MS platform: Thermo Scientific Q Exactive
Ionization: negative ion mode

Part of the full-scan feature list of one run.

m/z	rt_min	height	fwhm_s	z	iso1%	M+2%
116.035	8.71	6.7e5	17	1	8	-
165.069	8.71	6.5e5	15	1	13	15
445.091	8.71	6.5e5	11	1	21	39
121.029	8.76	2.7e6	622	1	8	-
123.902	8.76	6.7e5	21	-	-	-
132.868	8.76	4.7e5	21	-	-	-
164.138	8.78	2.4e6	13	-	-	-
164.005	8.83	1.7e6	17	1	7	3
164.139	8.85	1.3e6	10	-	-	-
156.991	8.97	4.8e5	188	-	-	-
106.041	9.02	6.8e5	6	-	-	-
130.040	9.06	4.7e6	8	1	7	-
212.090	9.11	4.0e6	17	1	8	1
288.077	9.11	5.8e5	15	1	15	-
130.087	9.13	4.6e8	14	1	7	-
131.084	9.13	1.8e6	14	1	7	-
283.164	9.13	1.5e6	13	1	13	-
377.123	9.13	7.7e5	13	1	14	41
261.182	9.13	7.3e5	11	1	15	-
119.017	9.16	1.8e6	24	1	3	-
170.080	9.16	7.2e5	14	1	8	-
306.049	9.18	9.7e5	15	1	15	39
283.264	9.18	9.0e5	144	1	20	-
226.075	9.18	7.2e5	15	-	-	-
130.040	9.20	6.6e6	13	1	7	-
255.233	9.20	1.7e6	190	1	18	-
83.025	9.37	5.5e5	24	-	-	-
128.035	9.60	4.9e6	23	1	5	-
169.098	9.60	7.2e5	8	1	10	-
130.087	9.63	4.3e8	15	1	7	-
212.090	9.63	3.7e6	18	1	7	-
131.084	9.63	1.4e6	15	1	9	-
283.164	9.63	1.3e6	13	1	12	-
306.049	9.63	7.7e5	17	1	12	39
226.075	9.63	6.5e5	14	1	7	-
170.080	9.63	6.1e5	14	1	8	-
288.077	9.63	5.3e5	18	1	16	-
143.108	9.65	6.3e5	8	-	-	-
261.182	9.65	4.7e5	13	1	13	-
130.040	9.67	5.3e6	7	1	0	-
130.134	9.70	2.0e6	7	-	-	-
130.040	9.74	3.6e6	4	-	-	-
142.020	9.79	5.5e5	180	-	-	-
130.135	9.91	1.1e6	6	-	-	-
230.047	9.93	7.1e5	20	-	-	-
148.044	9.96	1.6e7	23	1	6	5
75.008	9.96	8.7e5	110	1	3	-
141.017	10.08	1.2e7	180	-	-	-
217.003	10.08	4.3e6	116	1	6	-
201.025	10.08	2.3e6	37	1	7	14
130.040	10.10	5.0e5	13	-	-	-
174.992	10.15	1.0e6	34	1	4	-
298.160	10.20	3.0e6	9	1	5	-
99.006	10.22	1.0e6	94	-	-	-
196.062	10.24	3.8e6	10	1	10	1
199.969	10.24	2.5e6	10	1	3	8
316.117	10.24	7.2e5	7	-	-	-
187.098	10.24	5.0e5	7	-	-	-
165.019	10.27	2.3e6	9	1	8	-
265.083	10.27	1.8e6	9	1	11	-
116.929	10.27	1.6e6	13	-	-	-
194.906	10.27	7.4e5	21	-	-	-
284.145	10.29	9.1e5	7	1	6	-
134.895	10.29	5.0e5	14	-	-	-
149.047	10.29	4.7e5	19	-	-	-
146.966	10.46	1.4e6	43	-	-	-
400.112	10.46	7.5e5	11	1	12	10
179.989	10.46	6.6e5	7	1	17	-
124.007	10.48	8.5e5	8	-	-	-
180.067	10.51	9.7e7	14	1	10	1
383.123	10.51	3.6e6	11	1	17	2
262.070	10.51	1.8e6	17	1	11	-
119.050	10.51	1.6e6	14	1	9	-
93.035	10.51	9.8e5	14	1	8	-
361.141	10.51	5.8e5	10	1	21	-
202.049	10.53	1.9e6	24	1	9	-
163.040	10.53	1.6e6	14	1	9	-
265.044	10.53	1.2e6	14	1	8	-
405.105	10.53	5.6e5	17	1	18	-
180.143	10.58	1.1e6	14	1	9	-
179.989	10.58	8.3e5	7	1	10	-
245.043	10.67	5.0e5	9	1	6	-
357.109	10.74	1.8e6	16	1	17	2
116.032	10.77	6.3e5	4	-	-	-
94.981	10.86	4.1e6	77	-	-	-
198.075	10.86	1.5e6	18	1	9	-
116.072	10.88	2.4e8	16	1	0	-
117.075	10.88	1.3e7	16	1	2	-
156.064	10.91	5.8e5	16	1	6	-
116.111	10.95	3.4e6	7	1	6	-
143.108	11.00	7.0e5	388	-	-	-
116.032	11.05	1.4e6	13	-	-	-
116.112	11.05	1.4e6	7	1	6	-
116.112	11.07	1.4e6	9	1	6	-
116.032	11.19	7.0e5	10	-	-	-
194.906	11.34	5.5e5	14	-	-	-
285.002	11.41	6.6e5	10	1	11	-
91.031	11.41	5.8e5	6	-	-	-
247.068	11.43	6.1e5	38	-	-	-
73.020	11.43	4.8e5	6	-	-	-
